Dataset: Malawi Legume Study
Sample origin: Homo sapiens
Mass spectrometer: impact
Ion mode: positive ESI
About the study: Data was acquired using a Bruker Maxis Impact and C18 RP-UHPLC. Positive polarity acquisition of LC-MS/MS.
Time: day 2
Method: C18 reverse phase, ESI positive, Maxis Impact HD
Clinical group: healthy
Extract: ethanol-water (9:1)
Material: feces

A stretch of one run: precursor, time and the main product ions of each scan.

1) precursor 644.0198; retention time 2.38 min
```
644.0110 : 1.00,
344.0607 : 0.13,
202.7853 : 0.12,
432.0099 : 0.12,
473.0795 : 0.09,
241.9679 : 0.08,
550.3431 : 0.08,
379.1138 : 0.08,
436.0104 : 0.08,
563.7426 : 0.08
```

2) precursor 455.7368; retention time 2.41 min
```
222.1120 : 1.00,
206.1201 : 0.89,
294.2239 : 0.53,
453.2438 : 0.49,
236.1274 : 0.45,
239.1352 : 0.42,
123.0436 : 0.41,
221.1296 : 0.40,
253.0689 : 0.40,
292.1957 : 0.40
```

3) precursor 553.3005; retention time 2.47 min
```
553.2996 : 1.00,
437.2055 : 0.10,
317.7149 : 0.09,
425.9859 : 0.09,
219.0490 : 0.08,
269.9214 : 0.08,
308.0686 : 0.08,
112.0929 : 0.08,
380.8807 : 0.08,
507.3636 : 0.08
```

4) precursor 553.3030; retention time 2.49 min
```
553.3033 : 1.00,
100.0765 : 0.15,
183.1135 : 0.13,
338.1469 : 0.13,
407.9286 : 0.12,
129.1424 : 0.12,
361.6830 : 0.12,
437.2108 : 0.11,
118.0331 : 0.08,
288.1528 : 0.08
```

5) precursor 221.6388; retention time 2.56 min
```
107.0492 : 1.00,
206.1162 : 0.37,
112.0857 : 0.07,
185.9575 : 0.05,
149.0646 : 0.05,
175.0333 : 0.05,
148.9957 : 0.04,
192.1113 : 0.04
```

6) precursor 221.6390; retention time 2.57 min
```
107.0498 : 1.00,
206.1172 : 0.45,
108.0510 : 0.14,
207.1198 : 0.06,
149.0586 : 0.05,
178.1240 : 0.05
```

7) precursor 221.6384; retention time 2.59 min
```
107.0482 : 1.00,
206.1177 : 0.60,
108.0531 : 0.21,
207.1193 : 0.16,
112.1177 : 0.10,
124.0785 : 0.10,
148.1142 : 0.08,
175.0348 : 0.07,
217.0755 : 0.07,
188.9783 : 0.06
```

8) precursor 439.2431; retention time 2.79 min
```
147.0441 : 1.00,
292.2022 : 0.92,
439.2405 : 0.49,
204.1025 : 0.49,
205.1056 : 0.18,
275.1746 : 0.17,
119.0506 : 0.16,
293.2018 : 0.11,
274.1950 : 0.10,
129.1380 : 0.08
```

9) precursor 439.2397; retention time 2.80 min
```
147.0444 : 1.00,
292.2036 : 0.75,
204.1005 : 0.67,
439.2412 : 0.35,
275.1721 : 0.29,
293.2087 : 0.22,
274.1888 : 0.17,
129.1399 : 0.10,
132.0997 : 0.09,
218.1142 : 0.09
```

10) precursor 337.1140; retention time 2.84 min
```
86.0967 : 1.00,
130.1133 : 0.71,
316.7006 : 0.66,
295.0016 : 0.64,
133.0987 : 0.55,
292.9646 : 0.53,
302.8966 : 0.53,
143.0976 : 0.52,
238.1503 : 0.52,
95.0889 : 0.48
```

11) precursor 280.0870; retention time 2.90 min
```
280.0857 : 1.00,
262.0794 : 0.29,
182.0527 : 0.27,
234.0785 : 0.26,
278.2108 : 0.15,
263.0777 : 0.15,
124.0742 : 0.12,
201.0410 : 0.12,
119.0635 : 0.11,
261.0980 : 0.11
```

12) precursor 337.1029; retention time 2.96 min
```
337.1029 : 1.00,
164.0718 : 0.16,
239.1899 : 0.11,
331.2196 : 0.11,
290.9369 : 0.10,
310.1152 : 0.09,
89.0613 : 0.09,
308.7178 : 0.09,
183.0736 : 0.08,
278.9549 : 0.07
```

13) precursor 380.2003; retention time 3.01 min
```
303.1702 : 1.00,
180.1035 : 0.56,
124.0767 : 0.16,
247.9538 : 0.11,
331.2214 : 0.10,
254.1119 : 0.09,
353.7398 : 0.09,
178.1360 : 0.09,
192.0473 : 0.09,
304.1718 : 0.09
```

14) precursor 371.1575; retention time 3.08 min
```
371.1629 : 1.00,
335.0556 : 0.15,
359.9921 : 0.15,
219.0241 : 0.11,
195.0005 : 0.11,
294.9671 : 0.11,
204.9620 : 0.10,
318.6930 : 0.10,
358.6833 : 0.10,
334.9999 : 0.09
```

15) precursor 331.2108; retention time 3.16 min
```
331.2076 : 1.00,
166.1476 : 0.14,
311.3206 : 0.14,
321.6518 : 0.13,
115.9604 : 0.13,
120.0929 : 0.12,
301.1238 : 0.11,
329.1667 : 0.11,
283.0073 : 0.10,
173.9603 : 0.10
```

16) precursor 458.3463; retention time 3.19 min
```
440.3165 : 1.00,
386.2736 : 0.57,
263.0047 : 0.51,
410.2748 : 0.51,
127.0735 : 0.49,
262.1472 : 0.48,
203.1134 : 0.42,
442.2359 : 0.38,
125.0819 : 0.37,
331.1519 : 0.37
```

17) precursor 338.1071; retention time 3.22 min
```
162.9991 : 1.00,
124.0759 : 0.84,
161.1122 : 0.84,
188.1221 : 0.84,
253.1886 : 0.76,
296.9792 : 0.73,
187.0149 : 0.67,
234.9430 : 0.64,
253.1426 : 0.64,
333.9546 : 0.64
```

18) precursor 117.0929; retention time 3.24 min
```
117.0928 : 1.00,
89.0584 : 0.71,
75.0450 : 0.68
```

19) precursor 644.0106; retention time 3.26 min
```
644.0104 : 1.00,
305.9674 : 0.15,
477.4120 : 0.13,
518.3503 : 0.12,
538.1005 : 0.10,
170.0589 : 0.10,
413.7734 : 0.10,
485.8559 : 0.10,
318.9206 : 0.09,
440.6946 : 0.09
```

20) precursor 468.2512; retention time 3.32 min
```
344.1734 : 1.00,
468.2510 : 0.69,
285.1589 : 0.59,
345.1759 : 0.33,
211.1197 : 0.32,
197.1058 : 0.29,
271.1478 : 0.28,
343.1683 : 0.24,
318.1803 : 0.18,
426.9949 : 0.15
```

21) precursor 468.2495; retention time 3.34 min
```
344.1720 : 1.00,
468.2446 : 0.75,
345.1758 : 0.46,
272.1506 : 0.30,
343.1682 : 0.29,
285.1598 : 0.27,
212.1313 : 0.25,
286.1567 : 0.25,
270.1337 : 0.16,
283.1526 : 0.14
```

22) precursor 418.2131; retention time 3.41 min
```
294.1363 : 1.00,
418.2163 : 0.61,
234.1126 : 0.19,
249.1434 : 0.15,
294.1003 : 0.15,
236.1304 : 0.13,
405.1206 : 0.09,
131.0858 : 0.09,
220.0941 : 0.09,
187.1615 : 0.08
```

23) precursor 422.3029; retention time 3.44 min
```
422.3025 : 1.00,
295.1446 : 0.14,
405.2790 : 0.14,
420.2175 : 0.12,
179.0861 : 0.11,
407.3337 : 0.11,
420.0425 : 0.10,
163.0986 : 0.10,
413.2400 : 0.10,
404.2972 : 0.09
```

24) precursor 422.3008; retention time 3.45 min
```
422.3024 : 1.00,
112.0866 : 0.13,
113.0884 : 0.08,
406.2581 : 0.06,
86.1066 : 0.06,
401.1711 : 0.06,
180.1000 : 0.05,
188.0703 : 0.05,
294.1284 : 0.05,
182.0414 : 0.05
```

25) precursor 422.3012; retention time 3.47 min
```
422.3017 : 1.00,
95.0592 : 0.10,
303.1694 : 0.07,
420.2825 : 0.07,
331.2164 : 0.06,
420.6730 : 0.06,
112.0855 : 0.06,
157.0206 : 0.05,
350.2557 : 0.05,
262.1169 : 0.04
```

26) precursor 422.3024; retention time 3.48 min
```
422.2992 : 1.00,
420.6714 : 0.07,
303.1693 : 0.05,
95.0620 : 0.05,
139.1113 : 0.04,
112.0845 : 0.03,
393.2793 : 0.03,
199.1267 : 0.03,
367.7239 : 0.03,
394.2842 : 0.03
```

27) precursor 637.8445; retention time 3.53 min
```
229.1560 : 1.00,
635.2905 : 0.14,
330.1152 : 0.14,
152.2007 : 0.13,
512.8163 : 0.12,
341.2182 : 0.11,
283.1394 : 0.11,
364.0495 : 0.11,
465.1150 : 0.11,
487.1707 : 0.10
```

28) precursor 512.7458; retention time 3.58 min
```
501.2378 : 1.00,
501.7391 : 0.61,
279.0376 : 0.17,
335.0295 : 0.16,
91.0391 : 0.13,
492.2359 : 0.12,
492.7523 : 0.11,
502.2428 : 0.11,
261.0217 : 0.10,
203.1761 : 0.10
```

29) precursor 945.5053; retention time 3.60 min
```
439.3539 : 1.00,
945.5139 : 0.90,
421.3423 : 0.64,
141.0175 : 0.46,
440.3631 : 0.39,
422.3491 : 0.32,
163.0623 : 0.26,
457.3672 : 0.18,
189.1640 : 0.18,
245.1918 : 0.17
```

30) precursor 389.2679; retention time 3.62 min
```
353.2461 : 1.00,
371.2592 : 0.97,
389.2641 : 0.54,
372.2645 : 0.42,
354.2492 : 0.29,
145.1015 : 0.25,
335.2304 : 0.25,
387.2362 : 0.20,
171.1168 : 0.17,
95.0859 : 0.14
```

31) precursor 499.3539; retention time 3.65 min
```
499.3521 : 1.00,
243.1398 : 0.12,
496.6010 : 0.09,
484.3382 : 0.07,
342.1988 : 0.07,
358.2333 : 0.06,
210.1399 : 0.06,
213.2365 : 0.06,
423.4949 : 0.06,
433.4386 : 0.06
```

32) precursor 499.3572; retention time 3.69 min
```
499.3531 : 1.00,
215.1468 : 0.11,
163.0341 : 0.09,
387.2712 : 0.08,
243.1349 : 0.08,
196.0323 : 0.07,
239.1738 : 0.07,
352.1152 : 0.07,
441.1833 : 0.07,
216.0986 : 0.06
```

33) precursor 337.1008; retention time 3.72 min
```
337.1043 : 1.00,
324.1405 : 0.15,
167.0219 : 0.10,
328.1474 : 0.07,
262.0470 : 0.07,
331.2116 : 0.07,
126.0908 : 0.06,
258.1525 : 0.06,
282.0157 : 0.06,
317.2089 : 0.06
```

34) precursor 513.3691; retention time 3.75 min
```
513.3705 : 1.00,
462.2806 : 0.16,
399.3204 : 0.12,
462.2568 : 0.12,
347.8588 : 0.10,
404.3842 : 0.10,
405.7061 : 0.10,
304.0854 : 0.10,
511.2781 : 0.10,
361.9783 : 0.10
```

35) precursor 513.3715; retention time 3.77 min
```
513.3684 : 1.00,
462.2634 : 0.17,
126.0220 : 0.17,
480.2881 : 0.12,
213.1646 : 0.08,
338.2544 : 0.08,
241.1534 : 0.07,
239.1723 : 0.07,
147.1205 : 0.07,
495.3947 : 0.06
```

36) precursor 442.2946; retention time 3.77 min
```
442.2910 : 1.00,
417.0776 : 0.08,
149.0098 : 0.07,
142.0847 : 0.07,
153.1034 : 0.07,
194.9543 : 0.07,
324.1473 : 0.07,
230.1184 : 0.07,
263.0936 : 0.07,
147.0355 : 0.06
```

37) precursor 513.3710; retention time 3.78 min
```
513.3685 : 1.00,
462.2675 : 0.23,
126.0228 : 0.17,
208.0628 : 0.14,
337.2503 : 0.13,
157.1002 : 0.12,
511.2774 : 0.11,
480.2810 : 0.10,
227.1505 : 0.10,
159.1214 : 0.10
```

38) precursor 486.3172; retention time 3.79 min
```
486.3208 : 1.00,
272.2079 : 0.12,
433.3104 : 0.11,
247.1225 : 0.11,
255.2144 : 0.11,
467.3323 : 0.10,
107.0895 : 0.10,
311.1831 : 0.10,
301.2626 : 0.10,
431.3142 : 0.10
```

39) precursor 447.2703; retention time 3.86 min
```
447.2762 : 1.00,
445.2360 : 0.14,
100.0704 : 0.13,
231.1676 : 0.12,
377.2931 : 0.12,
86.0946 : 0.09,
237.0352 : 0.09,
433.3460 : 0.09,
135.1135 : 0.08,
177.0572 : 0.08
```

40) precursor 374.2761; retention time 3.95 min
```
355.2627 : 1.00,
356.2658 : 0.27,
213.1630 : 0.11,
159.1154 : 0.09,
337.2531 : 0.08,
374.2769 : 0.07,
119.0862 : 0.06,
247.1705 : 0.05,
245.1550 : 0.05,
261.1854 : 0.05
```

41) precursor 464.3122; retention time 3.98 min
```
464.3092 : 1.00,
154.0994 : 0.11,
447.3222 : 0.07,
377.1811 : 0.06,
449.9875 : 0.06,
273.1013 : 0.05,
222.0664 : 0.05,
226.0269 : 0.05,
409.2020 : 0.05,
442.2934 : 0.05
```

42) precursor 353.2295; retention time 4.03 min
```
353.2294 : 1.00,
351.2137 : 0.09,
159.1174 : 0.08,
105.0714 : 0.08,
261.1886 : 0.06,
273.1839 : 0.06,
161.1313 : 0.04,
319.2355 : 0.04,
304.1805 : 0.04,
230.9714 : 0.04
```

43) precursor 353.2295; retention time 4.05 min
```
353.2299 : 1.00,
254.2029 : 0.12,
351.2160 : 0.09,
199.1504 : 0.08,
147.1176 : 0.07,
211.1174 : 0.07,
314.2193 : 0.06,
350.7923 : 0.06,
335.2542 : 0.06,
133.1079 : 0.06
```

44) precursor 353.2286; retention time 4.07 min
```
353.2285 : 1.00,
114.0660 : 0.18,
166.0843 : 0.14,
147.0487 : 0.11,
173.1377 : 0.11,
82.0771 : 0.11,
138.0943 : 0.10,
133.0780 : 0.10,
303.1928 : 0.10,
167.0528 : 0.10
```

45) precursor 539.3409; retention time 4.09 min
```
484.3070 : 1.00,
502.3148 : 0.82,
337.2542 : 0.81,
520.3287 : 0.57,
148.0610 : 0.49,
319.2402 : 0.37,
213.1638 : 0.33,
485.3149 : 0.21,
209.1317 : 0.20,
503.3150 : 0.19
```

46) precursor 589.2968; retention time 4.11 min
```
343.1636 : 1.00,
589.2999 : 0.57,
464.2172 : 0.29,
465.2231 : 0.21,
466.2322 : 0.19,
344.1682 : 0.18,
462.1985 : 0.16,
346.1860 : 0.15,
587.2854 : 0.15,
333.1842 : 0.13
```

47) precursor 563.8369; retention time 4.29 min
```
133.0858 : 1.00,
89.0594 : 0.66,
177.1114 : 0.39,
124.0801 : 0.29,
146.0938 : 0.27,
102.0668 : 0.26,
80.0554 : 0.20,
168.1075 : 0.18,
87.0426 : 0.18,
166.0890 : 0.17
```

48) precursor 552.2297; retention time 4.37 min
```
529.2132 : 1.00,
413.2325 : 0.43,
511.2002 : 0.39,
493.1907 : 0.33,
89.0606 : 0.30,
530.2184 : 0.30,
431.2468 : 0.23,
395.2254 : 0.22,
133.0860 : 0.18,
80.0553 : 0.16
```

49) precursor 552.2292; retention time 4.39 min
```
529.2145 : 1.00,
413.2373 : 0.31,
511.2044 : 0.21,
530.2171 : 0.20,
493.1963 : 0.15,
395.2291 : 0.12,
431.2491 : 0.11,
531.2131 : 0.09,
512.2061 : 0.09,
414.2374 : 0.08
```

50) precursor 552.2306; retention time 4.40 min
```
529.2169 : 1.00,
413.2377 : 0.33,
530.2174 : 0.29,
511.2025 : 0.29,
493.1916 : 0.14,
431.2473 : 0.13,
395.2269 : 0.11,
414.2419 : 0.11,
531.2174 : 0.10,
552.2350 : 0.06
```

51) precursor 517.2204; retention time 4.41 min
```
142.9378 : 1.00,
517.2238 : 0.57,
89.0582 : 0.15,
160.9454 : 0.12,
124.0857 : 0.10,
514.4030 : 0.09,
162.1114 : 0.09,
134.1085 : 0.08,
239.1012 : 0.07,
199.1355 : 0.07
```

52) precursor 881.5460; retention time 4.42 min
```
373.2752 : 1.00,
355.2619 : 0.99,
409.2963 : 0.50,
374.2767 : 0.38,
356.2679 : 0.36,
410.2962 : 0.26,
337.2478 : 0.14,
391.2835 : 0.13,
357.2763 : 0.13,
213.1604 : 0.11
```

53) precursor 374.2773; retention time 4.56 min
```
355.2635 : 1.00,
356.2659 : 0.28,
374.2776 : 0.10,
239.1800 : 0.09,
245.1539 : 0.06,
213.1633 : 0.06,
254.2024 : 0.06,
199.1476 : 0.06,
159.1174 : 0.06,
227.1782 : 0.04
```

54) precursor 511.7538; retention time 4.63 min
```
500.2471 : 1.00,
500.7489 : 0.67,
501.2414 : 0.18,
279.0389 : 0.18,
491.2412 : 0.15,
481.0838 : 0.14,
219.0159 : 0.11,
293.0164 : 0.09,
511.7560 : 0.08,
261.0301 : 0.08
```

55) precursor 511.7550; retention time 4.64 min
```
500.2448 : 1.00,
500.7455 : 0.77,
501.2480 : 0.39,
481.0944 : 0.34,
219.0221 : 0.25,
335.0271 : 0.22,
425.0897 : 0.18,
279.0356 : 0.15,
147.1140 : 0.13,
168.0196 : 0.12
```

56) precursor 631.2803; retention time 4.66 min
```
631.2792 : 1.00,
347.1269 : 0.50,
365.1385 : 0.49,
180.1018 : 0.16,
348.1328 : 0.16,
240.0573 : 0.15,
400.1331 : 0.13,
204.0318 : 0.12,
303.1719 : 0.11,
399.1217 : 0.11
```

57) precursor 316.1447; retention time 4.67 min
```
180.1023 : 1.00,
303.1701 : 0.43,
240.0570 : 0.39,
181.1032 : 0.21,
222.0415 : 0.20,
258.0616 : 0.17,
124.0757 : 0.15,
196.0632 : 0.08,
149.0592 : 0.08,
200.0634 : 0.08
```

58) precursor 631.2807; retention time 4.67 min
```
631.2813 : 1.00,
365.1395 : 0.64,
347.1288 : 0.57,
180.1008 : 0.22,
401.1410 : 0.19,
240.0600 : 0.15,
329.1161 : 0.15,
254.0704 : 0.12,
402.1422 : 0.11,
236.0602 : 0.10
```

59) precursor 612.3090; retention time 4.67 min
```
313.1522 : 1.00,
202.0836 : 0.52,
325.1534 : 0.40,
303.1714 : 0.22,
314.1552 : 0.21,
180.1026 : 0.16,
326.1529 : 0.08,
190.0850 : 0.08,
347.1253 : 0.07,
490.2321 : 0.06
```

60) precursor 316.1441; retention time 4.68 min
```
180.1013 : 1.00,
303.1736 : 0.30,
181.1039 : 0.23,
124.0750 : 0.21,
149.0602 : 0.21,
258.0640 : 0.20,
240.0574 : 0.15,
255.1597 : 0.13,
204.0300 : 0.13,
222.0441 : 0.13
```

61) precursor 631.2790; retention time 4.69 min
```
631.2792 : 1.00,
365.1358 : 0.52,
347.1256 : 0.19,
366.1429 : 0.17,
240.0530 : 0.10,
254.0673 : 0.10,
508.2114 : 0.09,
506.1872 : 0.09,
401.1325 : 0.08,
359.1346 : 0.08
```

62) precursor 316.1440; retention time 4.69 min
```
180.1024 : 1.00,
303.1709 : 0.67,
240.0559 : 0.22,
166.0824 : 0.17,
258.0670 : 0.16,
222.0447 : 0.16,
181.1069 : 0.16,
120.0840 : 0.13,
95.0487 : 0.10,
180.0456 : 0.10
```

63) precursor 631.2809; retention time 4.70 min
```
631.2820 : 1.00,
347.1290 : 0.47,
365.1415 : 0.46,
133.0863 : 0.19,
329.1204 : 0.19,
401.1360 : 0.15,
377.1455 : 0.14,
204.0339 : 0.12,
180.1031 : 0.12,
240.0519 : 0.11
```

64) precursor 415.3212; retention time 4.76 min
```
289.1518 : 1.00,
397.3015 : 0.84,
130.0667 : 0.51,
322.0222 : 0.48,
388.9700 : 0.47,
373.1693 : 0.46,
241.9522 : 0.40,
301.1595 : 0.40,
312.0700 : 0.40,
359.2232 : 0.40
```

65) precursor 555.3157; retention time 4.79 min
```
555.3082 : 1.00,
553.2920 : 0.45,
85.0278 : 0.17,
413.3285 : 0.13,
511.2073 : 0.11,
142.9364 : 0.10,
435.2468 : 0.09,
162.9250 : 0.08,
541.9614 : 0.08,
251.1297 : 0.08
```

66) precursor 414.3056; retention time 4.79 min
```
414.3087 : 1.00,
244.9459 : 0.13,
412.0208 : 0.12,
331.2143 : 0.11,
127.1252 : 0.10,
155.8425 : 0.10,
174.1061 : 0.10,
412.1205 : 0.10,
380.9479 : 0.09,
77.0188 : 0.09
```

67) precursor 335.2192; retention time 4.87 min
```
335.2171 : 1.00,
316.1468 : 0.09,
180.1010 : 0.07,
333.2073 : 0.07,
265.0277 : 0.05,
333.1512 : 0.05,
243.0045 : 0.05,
319.2334 : 0.05,
241.9591 : 0.05,
313.0493 : 0.05
```

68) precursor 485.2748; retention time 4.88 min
```
162.1116 : 1.00,
163.1168 : 0.11,
299.2594 : 0.09,
473.8877 : 0.09,
483.2731 : 0.08,
416.0812 : 0.08,
300.3256 : 0.08,
351.1386 : 0.07,
209.8630 : 0.07,
296.0956 : 0.06
```

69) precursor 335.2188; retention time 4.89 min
```
335.2230 : 1.00,
333.2614 : 0.11,
244.0534 : 0.10,
164.0804 : 0.08,
317.2273 : 0.08,
262.2523 : 0.07,
147.1161 : 0.07,
149.0119 : 0.07,
264.9761 : 0.07,
196.1551 : 0.06
```

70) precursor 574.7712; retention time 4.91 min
```
563.2595 : 1.00,
563.7596 : 0.75,
481.0823 : 0.43,
564.2603 : 0.33,
279.0345 : 0.23,
127.0412 : 0.21,
425.0967 : 0.20,
554.7626 : 0.18,
574.7780 : 0.18,
145.0478 : 0.16
```

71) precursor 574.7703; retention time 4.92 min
```
563.2628 : 1.00,
481.0909 : 0.54,
563.7670 : 0.53,
564.2657 : 0.43,
121.0989 : 0.12,
279.0303 : 0.12,
544.5427 : 0.11,
563.7231 : 0.11,
203.0222 : 0.10,
513.2141 : 0.08
```

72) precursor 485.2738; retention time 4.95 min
```
162.1127 : 1.00,
426.1941 : 0.13,
162.0868 : 0.07,
483.3091 : 0.06,
335.1504 : 0.05,
424.1779 : 0.05,
226.1864 : 0.05,
85.0320 : 0.05,
163.1141 : 0.05,
313.0045 : 0.05
```

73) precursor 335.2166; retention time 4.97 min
```
335.2198 : 1.00,
288.0928 : 0.13,
210.1578 : 0.13,
315.1198 : 0.12,
137.0980 : 0.11,
301.2378 : 0.10,
333.2049 : 0.10,
83.0849 : 0.10,
190.9539 : 0.10,
241.1264 : 0.10
```

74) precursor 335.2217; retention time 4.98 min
```
215.0285 : 1.00,
185.0443 : 0.93,
333.2050 : 0.88,
279.1400 : 0.79,
302.0391 : 0.71,
304.1863 : 0.69,
316.1361 : 0.69,
242.0482 : 0.67,
295.9298 : 0.67,
226.9910 : 0.62
```

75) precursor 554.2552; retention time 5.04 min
```
274.1062 : 1.00,
140.0708 : 0.94,
333.2046 : 0.74,
130.0887 : 0.68,
501.1526 : 0.57,
119.0866 : 0.55,
503.1628 : 0.55,
552.2768 : 0.55,
552.3362 : 0.55,
144.1035 : 0.52
```

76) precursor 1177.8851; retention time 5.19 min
```
357.2786 : 1.00,
785.5952 : 0.32,
358.2820 : 0.26,
786.5951 : 0.20,
375.2894 : 0.10,
787.5977 : 0.04
```

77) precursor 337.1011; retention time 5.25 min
```
337.1018 : 1.00,
335.2220 : 0.16,
93.0712 : 0.07,
251.0965 : 0.07,
97.0749 : 0.07,
214.9432 : 0.06,
280.2571 : 0.06,
296.0471 : 0.06,
114.9123 : 0.06,
189.1627 : 0.06
```

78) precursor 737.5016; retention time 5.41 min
```
737.5016 : 1.00,
126.0571 : 0.04,
597.4164 : 0.04,
352.8623 : 0.04,
102.0698 : 0.03,
529.3598 : 0.03,
649.2101 : 0.03,
488.9883 : 0.03,
492.5034 : 0.03,
295.0954 : 0.03
```

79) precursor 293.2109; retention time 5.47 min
```
293.2105 : 1.00,
153.1238 : 0.09,
247.9155 : 0.07,
288.0192 : 0.07,
95.0851 : 0.07,
268.1812 : 0.07,
277.2227 : 0.07,
182.0436 : 0.06,
104.8602 : 0.06,
145.0982 : 0.06
```

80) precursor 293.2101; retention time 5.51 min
```
293.2077 : 1.00,
291.1947 : 0.13,
118.9944 : 0.09,
272.0181 : 0.09,
242.9969 : 0.08,
152.1501 : 0.08,
234.9094 : 0.07,
274.1033 : 0.07,
147.1174 : 0.06,
277.2175 : 0.06
```

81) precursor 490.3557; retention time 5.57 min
```
490.3532 : 1.00,
488.3533 : 0.13,
462.2120 : 0.12,
442.1890 : 0.10,
469.4866 : 0.09,
85.0278 : 0.09,
419.1790 : 0.08,
455.0684 : 0.08,
293.1852 : 0.08,
487.2757 : 0.08
```

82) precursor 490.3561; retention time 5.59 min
```
490.3517 : 1.00,
85.0269 : 0.20,
162.1129 : 0.14,
419.1803 : 0.14,
487.3132 : 0.11,
138.0945 : 0.10,
79.0531 : 0.10,
257.0724 : 0.09,
424.1804 : 0.09,
172.9558 : 0.09
```

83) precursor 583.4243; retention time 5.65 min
```
583.4236 : 1.00,
329.1997 : 0.77,
311.1897 : 0.70,
347.2094 : 0.46,
330.2021 : 0.20,
293.1831 : 0.13,
312.1923 : 0.10,
348.2155 : 0.09,
349.2111 : 0.04,
294.1805 : 0.03
```

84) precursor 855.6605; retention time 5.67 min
```
583.4245 : 1.00,
329.1992 : 0.38,
311.1902 : 0.33,
584.4266 : 0.32,
347.2101 : 0.28,
293.1802 : 0.07,
585.4271 : 0.07,
312.1955 : 0.07,
348.2144 : 0.07,
330.2044 : 0.06
```

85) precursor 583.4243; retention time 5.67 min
```
583.4220 : 1.00,
329.2010 : 0.89,
311.1886 : 0.75,
347.2105 : 0.64,
293.1801 : 0.30,
330.2021 : 0.18,
312.1920 : 0.14,
348.2135 : 0.10
```

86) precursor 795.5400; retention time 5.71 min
```
795.5436 : 1.00,
793.5116 : 0.06,
278.1597 : 0.06,
369.3447 : 0.05,
793.4185 : 0.05,
749.0477 : 0.05,
162.8931 : 0.04,
184.0670 : 0.04,
199.1059 : 0.04,
312.9966 : 0.04
```

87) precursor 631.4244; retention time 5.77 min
```
353.2008 : 1.00,
335.1897 : 0.45,
317.1774 : 0.33,
631.4219 : 0.22,
613.4080 : 0.22,
614.4090 : 0.17,
371.2043 : 0.15,
259.0839 : 0.13,
329.2478 : 0.12,
464.1529 : 0.11
```

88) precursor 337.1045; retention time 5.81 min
```
337.1042 : 1.00,
293.0269 : 0.13,
241.0342 : 0.12,
284.1399 : 0.12,
221.8533 : 0.11,
181.0661 : 0.11,
149.0980 : 0.09,
312.9201 : 0.09,
175.1172 : 0.08,
151.9784 : 0.07
```

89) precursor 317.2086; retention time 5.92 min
```
317.2081 : 1.00,
298.3110 : 0.71,
299.3129 : 0.14,
268.2991 : 0.06,
280.3018 : 0.05,
81.0714 : 0.05,
96.0908 : 0.04,
95.0867 : 0.04,
255.3164 : 0.03,
315.3072 : 0.03
```

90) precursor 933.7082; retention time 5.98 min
```
635.4568 : 1.00,
355.2159 : 0.89,
337.2050 : 0.47,
636.4592 : 0.36,
356.2188 : 0.19,
373.2256 : 0.11,
338.2088 : 0.11,
637.4617 : 0.09,
343.2200 : 0.07,
319.1937 : 0.06
```

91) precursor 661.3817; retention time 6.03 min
```
661.3811 : 1.00,
337.2049 : 0.20,
229.1564 : 0.13,
357.1516 : 0.10,
523.5405 : 0.08,
623.4916 : 0.07,
655.3596 : 0.07,
243.2869 : 0.07,
363.1966 : 0.06,
657.6934 : 0.06
```

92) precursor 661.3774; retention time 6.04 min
```
661.3765 : 1.00,
229.1495 : 0.15,
361.1974 : 0.14,
381.3333 : 0.14,
184.0763 : 0.12,
261.1033 : 0.12,
379.1761 : 0.11,
274.2054 : 0.11,
372.2791 : 0.11,
564.5278 : 0.11
```

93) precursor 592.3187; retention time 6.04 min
```
301.1533 : 1.00,
180.1019 : 0.48,
303.1697 : 0.43,
302.1594 : 0.34,
343.1652 : 0.33,
299.1412 : 0.26,
466.2297 : 0.21,
304.1658 : 0.13,
355.2086 : 0.09,
592.3183 : 0.09
```

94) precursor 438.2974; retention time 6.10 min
```
275.1556 : 1.00,
266.2851 : 0.57,
257.1447 : 0.37,
293.1657 : 0.23,
436.3494 : 0.21,
267.2877 : 0.19,
140.0672 : 0.16,
276.1552 : 0.14,
299.2517 : 0.13,
284.2963 : 0.13
```

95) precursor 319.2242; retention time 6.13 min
```
319.2233 : 1.00,
275.1509 : 0.23,
317.2093 : 0.19,
257.1467 : 0.05,
293.1682 : 0.05,
299.3076 : 0.05,
239.1340 : 0.05,
311.1740 : 0.04,
133.0676 : 0.03,
298.3215 : 0.03
```

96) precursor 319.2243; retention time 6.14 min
```
319.2227 : 1.00,
275.1519 : 0.49,
317.2011 : 0.29,
317.3193 : 0.22,
299.3048 : 0.13,
156.1254 : 0.12,
303.1487 : 0.11,
257.1431 : 0.11,
185.1273 : 0.10,
196.9670 : 0.08
```

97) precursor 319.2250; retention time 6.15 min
```
319.2241 : 1.00,
275.1543 : 0.11,
317.2104 : 0.10,
317.3324 : 0.10,
293.1712 : 0.09,
312.1963 : 0.06,
299.3110 : 0.06,
214.1259 : 0.04,
154.9417 : 0.04,
93.0668 : 0.04
```

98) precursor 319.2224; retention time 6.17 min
```
319.2246 : 1.00,
293.1640 : 0.18,
205.1632 : 0.14,
275.1358 : 0.08,
178.0518 : 0.07,
317.3171 : 0.07,
181.1026 : 0.07,
195.1130 : 0.07,
83.0480 : 0.06,
84.0807 : 0.06
```

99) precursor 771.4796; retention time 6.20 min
```
771.4868 : 1.00,
768.5383 : 0.09,
427.3379 : 0.08,
685.3876 : 0.08,
272.1556 : 0.07,
283.1125 : 0.07,
317.2185 : 0.07,
599.5001 : 0.07,
422.2699 : 0.07,
166.0564 : 0.07
```

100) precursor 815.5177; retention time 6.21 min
```
184.0737 : 1.00,
815.5175 : 0.37,
813.6854 : 0.20,
185.0760 : 0.05
```

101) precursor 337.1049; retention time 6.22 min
```
337.1064 : 1.00,
335.1947 : 0.10,
301.1530 : 0.09,
250.9683 : 0.08,
113.9627 : 0.08,
309.1517 : 0.07,
231.0965 : 0.06,
80.9472 : 0.06,
242.1205 : 0.06,
263.9060 : 0.06
```

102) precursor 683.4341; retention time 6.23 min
```
683.4371 : 1.00,
338.1206 : 0.04,
597.3216 : 0.04,
399.0991 : 0.03,
183.0041 : 0.03,
440.2011 : 0.03,
510.1643 : 0.03,
412.0641 : 0.03,
371.2101 : 0.02,
392.3006 : 0.02
```

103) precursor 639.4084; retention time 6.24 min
```
639.4099 : 1.00,
341.2107 : 0.07,
553.3016 : 0.05,
115.0695 : 0.04,
608.9884 : 0.04,
509.8440 : 0.04,
586.4885 : 0.04,
596.3842 : 0.04,
604.8842 : 0.04,
607.8315 : 0.03
```

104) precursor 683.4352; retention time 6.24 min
```
683.4360 : 1.00,
496.4272 : 0.02,
248.8639 : 0.02,
417.9692 : 0.02,
680.4680 : 0.02,
681.4767 : 0.02,
415.7930 : 0.02,
531.4846 : 0.02,
141.0873 : 0.02,
361.1022 : 0.02
```

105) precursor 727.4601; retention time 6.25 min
```
727.4623 : 1.00,
641.3524 : 0.08,
474.1508 : 0.06,
574.2554 : 0.05,
656.6625 : 0.05,
89.0586 : 0.05,
573.3105 : 0.05,
567.6004 : 0.04,
256.0459 : 0.04,
297.1147 : 0.04
```

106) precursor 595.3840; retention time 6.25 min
```
595.3817 : 1.00,
509.2720 : 0.06,
303.1718 : 0.06,
302.1607 : 0.05,
509.3189 : 0.03,
422.2956 : 0.03,
528.8728 : 0.03,
230.1120 : 0.02,
246.1055 : 0.02,
354.0989 : 0.02
```

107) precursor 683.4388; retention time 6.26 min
```
683.4375 : 1.00,
507.1601 : 0.06,
597.3428 : 0.05,
650.5342 : 0.04,
211.0946 : 0.04,
539.5387 : 0.04,
597.3164 : 0.04,
84.0465 : 0.04,
337.1042 : 0.04,
284.3016 : 0.03
```

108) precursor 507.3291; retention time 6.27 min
```
507.3309 : 1.00,
505.3593 : 0.08,
483.1516 : 0.06,
429.8849 : 0.06,
422.1996 : 0.06,
505.2857 : 0.05,
388.8398 : 0.05,
476.7313 : 0.05,
352.2846 : 0.04,
95.0908 : 0.04
```

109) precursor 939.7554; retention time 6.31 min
```
639.4881 : 1.00,
357.2316 : 0.48,
339.2208 : 0.46,
640.4913 : 0.39,
375.2417 : 0.21,
321.2102 : 0.10,
358.2346 : 0.10,
345.2380 : 0.09,
641.4933 : 0.08,
340.2241 : 0.08
```

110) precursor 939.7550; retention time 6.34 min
```
639.4885 : 1.00,
357.2316 : 0.45,
339.2210 : 0.42,
640.4915 : 0.37,
375.2427 : 0.19,
321.2104 : 0.10,
345.2372 : 0.09,
358.2352 : 0.09,
641.4933 : 0.08,
340.2240 : 0.08
```

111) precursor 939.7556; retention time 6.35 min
```
639.4883 : 1.00,
640.4919 : 0.39,
357.2318 : 0.30,
339.2212 : 0.27,
375.2419 : 0.12,
345.2381 : 0.09,
641.4937 : 0.08,
321.2104 : 0.07,
340.2237 : 0.05,
358.2357 : 0.05
```

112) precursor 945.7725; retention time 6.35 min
```
345.2377 : 1.00,
346.2413 : 0.19,
645.5031 : 0.17,
641.4955 : 0.14,
640.4926 : 0.12,
339.2203 : 0.08,
357.2317 : 0.08,
358.2348 : 0.07,
646.5074 : 0.07,
639.4875 : 0.06
```

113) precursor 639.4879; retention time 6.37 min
```
357.2325 : 1.00,
339.2213 : 0.87,
639.4883 : 0.76,
375.2433 : 0.37,
321.2089 : 0.27,
358.2360 : 0.21,
340.2255 : 0.17,
376.2441 : 0.07,
341.2214 : 0.06
```

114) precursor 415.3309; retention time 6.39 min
```
415.3336 : 1.00,
339.2208 : 0.14,
345.2348 : 0.10,
357.2274 : 0.09,
358.2231 : 0.06,
375.2397 : 0.05,
85.1029 : 0.05,
413.3671 : 0.04,
413.2598 : 0.04,
338.1813 : 0.03
```

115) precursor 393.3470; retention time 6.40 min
```
393.3440 : 1.00,
355.1890 : 0.31,
114.0918 : 0.24,
131.1173 : 0.18,
345.2242 : 0.14,
267.1154 : 0.12,
356.2013 : 0.11,
288.1102 : 0.10,
370.2352 : 0.10,
261.1548 : 0.09
```

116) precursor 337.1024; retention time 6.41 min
```
337.1056 : 1.00,
242.1096 : 0.16,
180.1022 : 0.12,
76.0435 : 0.10,
135.0793 : 0.09,
217.1987 : 0.08,
279.2413 : 0.08,
282.1892 : 0.08,
250.9394 : 0.07,
313.1999 : 0.07
```

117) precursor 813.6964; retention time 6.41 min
```
184.0734 : 1.00,
185.0739 : 0.06,
124.9995 : 0.05,
630.6290 : 0.04
```

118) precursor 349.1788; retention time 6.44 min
```
349.1761 : 1.00,
198.0555 : 0.11,
339.1171 : 0.11,
134.1037 : 0.10,
149.1322 : 0.09,
114.0890 : 0.07,
197.9785 : 0.07,
221.1081 : 0.07,
227.1150 : 0.07,
253.0591 : 0.07
```
